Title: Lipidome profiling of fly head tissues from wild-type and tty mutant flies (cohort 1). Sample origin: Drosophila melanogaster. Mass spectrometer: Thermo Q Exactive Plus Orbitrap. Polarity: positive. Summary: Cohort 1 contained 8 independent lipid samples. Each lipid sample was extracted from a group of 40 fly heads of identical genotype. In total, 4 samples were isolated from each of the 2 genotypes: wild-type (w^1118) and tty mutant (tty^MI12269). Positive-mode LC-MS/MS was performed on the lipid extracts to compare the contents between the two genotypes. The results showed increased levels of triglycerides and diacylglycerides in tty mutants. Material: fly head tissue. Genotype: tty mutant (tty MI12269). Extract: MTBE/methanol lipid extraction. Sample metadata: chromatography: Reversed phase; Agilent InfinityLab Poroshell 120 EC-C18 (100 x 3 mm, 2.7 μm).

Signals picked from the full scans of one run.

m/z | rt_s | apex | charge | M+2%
388.359 | 722 | 9.8e4 | - | -
436.415 | 722 | 7.9e4 | - | -
376.378 | 722 | 7.2e4 | - | -
535.300 | 722 | 6.3e4 | - | -
607.471 | 722 | 6.1e4 | - | -
363.366 | 723 | 4.9e5 | 1 | -
806.483 | 723 | 3.6e5 | - | -
700.491 | 723 | 3.1e5 | 1 | -
370.368 | 723 | 1.6e5 | - | -
373.273 | 723 | 1.2e5 | - | -
871.473 | 723 | 1.1e5 | - | -
327.326 | 723 | 9.8e4 | - | -
445.918 | 723 | 5.5e4 | 2 | -
384.295 | 723 | 4.9e4 | - | -
826.460 | 723 | 2.4e5 | - | -
787.531 | 723 | 2.0e5 | - | -
836.504 | 723 | 1.2e5 | 1 | -
815.526 | 723 | 1.1e5 | - | -
836.526 | 723 | 1.0e5 | - | -
554.193 | 723 | 9.8e4 | - | -
383.292 | 723 | 7.6e4 | - | -
381.373 | 723 | 5.2e4 | - | -
326.253 | 723 | 5.0e4 | - | -
791.482 | 724 | 7.9e4 | - | -
756.517 | 724 | 6.5e4 | - | -
761.543 | 724 | 5.3e4 | - | -
682.670 | 725 | 2.0e5 | 1 | -
402.394 | 725 | 1.3e5 | - | -
454.425 | 725 | 1.1e5 | - | -
647.491 | 725 | 1.0e5 | - | -
568.421 | 725 | 8.9e4 | - | -
374.399 | 725 | 8.6e4 | - | -
688.491 | 725 | 6.3e4 | - | -
405.300 | 725 | 3.4e5 | 1 | -
814.523 | 725 | 2.4e5 | - | -
411.383 | 725 | 1.9e5 | - | -
664.518 | 725 | 1.8e5 | - | -
431.262 | 725 | 7.1e4 | - | -
724.512 | 725 | 5.8e4 | - | -
536.476 | 725 | 5.3e4 | - | -
608.429 | 726 | 4.6e5 | - | -
561.488 | 726 | 2.7e5 | - | -
821.517 | 726 | 2.2e5 | 1 | -
770.496 | 726 | 1.7e5 | 1 | -
553.197 | 726 | 1.5e5 | - | -
308.279 | 726 | 1.0e5 | - | -
843.499 | 726 | 1.0e5 | - | -
597.468 | 726 | 5.5e4 | - | -
494.411 | 726 | 4.7e4 | - | -
534.887 | 726 | 4.6e4 | - | -
331.002 | 726 | 4.6e4 | - | -
704.653 | 726 | 1.2e5 | - | -
386.272 | 726 | 1.0e5 | - | -
800.528 | 726 | 1.0e5 | 1 | -
464.431 | 726 | 5.3e4 | - | -
636.460 | 726 | 5.3e4 | - | -
447.347 | 726 | 5.2e4 | - | -
767.483 | 727 | 1.7e5 | 1 | -
649.660 | 727 | 1.7e5 | 1 | -
393.334 | 727 | 1.6e5 | - | -
494.566 | 727 | 1.1e5 | - | -
621.974 | 727 | 8.5e4 | - | -
460.436 | 727 | 7.0e4 | - | -
398.374 | 727 | 6.2e4 | - | -
403.397 | 727 | 5.7e4 | - | -
324.217 | 727 | 4.7e4 | - | -
388.378 | 727 | 4.4e5 | 1 | -
839.547 | 727 | 1.8e5 | - | -
673.660 | 728 | 1.4e5 | 1 | -
650.005 | 728 | 8.7e4 | - | -
576.497 | 728 | 7.9e4 | - | -
597.456 | 728 | 6.9e4 | - | -
341.351 | 728 | 4.7e5 | - | -
573.535 | 728 | 2.0e5 | 1 | -
562.491 | 728 | 1.3e5 | - | -
450.333 | 728 | 8.9e4 | - | -
411.431 | 729 | 4.6e5 | 1 | -
371.351 | 729 | 3.7e5 | - | -
451.426 | 729 | 2.4e5 | - | -
388.414 | 729 | 2.3e5 | - | -
439.462 | 729 | 1.6e5 | - | -
746.505 | 729 | 1.2e5 | - | -
750.600 | 729 | 1.2e5 | - | -
442.327 | 729 | 1.1e5 | - | -
708.686 | 729 | 1.0e5 | - | -
644.509 | 729 | 9.9e4 | - | -
903.496 | 729 | 9.8e4 | - | -
647.476 | 729 | 7.7e4 | - | -
695.645 | 729 | 5.6e4 | - | -
362.330 | 729 | 4.3e5 | - | -
609.432 | 729 | 1.4e5 | - | -
567.535 | 729 | 1.1e5 | - | -
582.436 | 729 | 8.5e4 | - | -
435.315 | 729 | 6.1e4 | - | -
303.304 | 730 | 4.7e5 | 1 | -
746.533 | 730 | 1.9e5 | - | -
1196.867 | 730 | 1.7e5 | - | -
679.689 | 730 | 1.6e5 | - | -
730.632 | 730 | 1.5e5 | - | -
303.299 | 730 | 1.3e5 | - | -
